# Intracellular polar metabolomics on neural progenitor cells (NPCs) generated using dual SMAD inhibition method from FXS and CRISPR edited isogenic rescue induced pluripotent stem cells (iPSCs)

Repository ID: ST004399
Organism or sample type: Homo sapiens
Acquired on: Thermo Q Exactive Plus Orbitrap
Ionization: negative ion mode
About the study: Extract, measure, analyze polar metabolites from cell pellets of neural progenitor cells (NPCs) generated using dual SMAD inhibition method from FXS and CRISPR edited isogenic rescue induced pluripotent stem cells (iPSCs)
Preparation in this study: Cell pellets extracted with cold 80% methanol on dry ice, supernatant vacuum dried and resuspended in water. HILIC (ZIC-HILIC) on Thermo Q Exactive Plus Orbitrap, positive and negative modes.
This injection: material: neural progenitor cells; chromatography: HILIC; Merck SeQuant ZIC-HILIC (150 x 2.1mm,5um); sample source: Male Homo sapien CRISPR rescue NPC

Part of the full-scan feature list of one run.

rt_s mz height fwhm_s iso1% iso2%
225 106.980 5.0e5 145 - -
225 150.055 3.2e5 17 - -
225 169.069 1.1e5 13 - -
225 105.018 1.0e5 137 - -
226 191.082 2.7e5 23 - -
228 148.014 1.5e5 157 - -
228 151.061 1.3e5 9 - -
228 94.040 1.1e5 23 - -
228 174.961 9.0e4 98 - -
228 106.043 8.8e4 6 - -
228 153.066 7.5e4 36 - -
228 207.088 7.2e4 9 - -
229 123.030 7.0e4 7 - -
231 164.034 7.2e4 32 - -
232 145.013 1.9e5 16 - -
232 149.054 9.1e4 23 - -
232 139.014 6.9e4 27 - -
234 115.029 1.0e5 29 - -
234 197.083 9.5e4 13 - -
234 215.057 7.9e4 33 - -
234 162.959 6.9e4 12 - -
235 136.990 2.4e5 19 - -
235 127.003 1.2e5 27 - -
238 97.003 1.3e5 17 - -
238 162.022 9.9e4 17 - -
239 210.931 1.4e5 99 - -
239 154.086 7.4e4 36 - -
241 107.037 1.9e5 4 - -
241 286.912 1.7e5 88 - -
241 187.073 9.9e4 14 - -
241 94.976 7.8e4 20 - -
241 294.179 7.4e4 157 - -
241 239.068 7.0e4 12 - -
241 288.909 6.9e4 96 - -
242 76.003 3.5e5 6 - -
242 115.014 1.6e5 7 - -
242 100.998 1.5e5 4 - -
242 137.046 1.4e5 7 - -
242 104.024 1.4e5 7 - -
242 192.033 1.2e5 19 - -
242 212.057 1.2e5 20 - -
242 117.045 1.1e5 30 - -
242 218.068 1.0e5 50 - -
242 172.070 9.6e4 16 - -
242 96.044 9.3e4 73 - -
242 217.084 8.7e4 10 - -
242 84.044 8.2e4 7 - -
242 149.082 8.1e4 6 - -
242 190.061 8.0e4 12 - -
242 144.019 8.0e4 13 - -
242 124.014 7.7e4 6 - -
242 180.077 7.7e4 16 - -
242 123.030 7.5e4 6 - -
242 164.065 7.3e4 9 - -
242 170.071 7.1e4 6 - -
242 164.057 6.8e4 10 - -
242 72.008 6.6e4 10 - -
242 192.077 6.5e4 6 - -
244 157.086 8.4e4 33 - -
245 340.203 1.1e5 106 - -
245 139.974 7.6e4 40 - -
245 207.012 6.8e4 12 - -
247 208.934 3.4e5 99 - -
247 106.048 1.0e5 14 - -
247 294.888 9.6e4 29 - -
247 206.046 8.0e4 47 - -
247 311.902 8.0e4 20 - -
247 167.045 7.4e4 9 - -
247 149.993 7.2e4 13 - -
247 292.892 4.2e5 66 - -
248 120.065 4.7e5 90 - -
248 310.902 2.9e5 68 - -
248 233.924 1.9e5 88 - -
248 139.039 7.9e4 59 - -
249 220.101 1.2e5 20 - -
249 90.026 6.9e4 29 - -
252 234.921 1.2e5 79 - -
252 197.082 9.4e4 10 - -
252 215.056 9.3e4 7 - -
252 158.054 8.5e4 10 - -
252 157.013 8.4e4 65 - -
252 163.050 8.0e4 6 - -
252 189.033 7.8e4 9 - -
254 139.003 1.3e5 115 - -
255 90.026 9.0e4 6 - -
257 135.970 3.0e5 293 - -
258 305.978 3.7e5 10 - -
258 155.001 8.3e4 9 - -
259 172.062 6.8e5 14 - -
259 146.071 6.7e5 20 - -
259 198.078 6.6e5 73 - -
259 187.062 6.1e5 14 - -
259 149.046 6.1e5 14 - -
259 202.073 6.1e5 7 - -
259 173.046 6.0e5 20 - -
259 177.077 5.9e5 7 - -
259 160.051 5.7e5 13 - -
259 210.078 5.6e5 14 - -
259 146.035 5.5e5 14 - -
259 213.089 5.3e5 14 - -
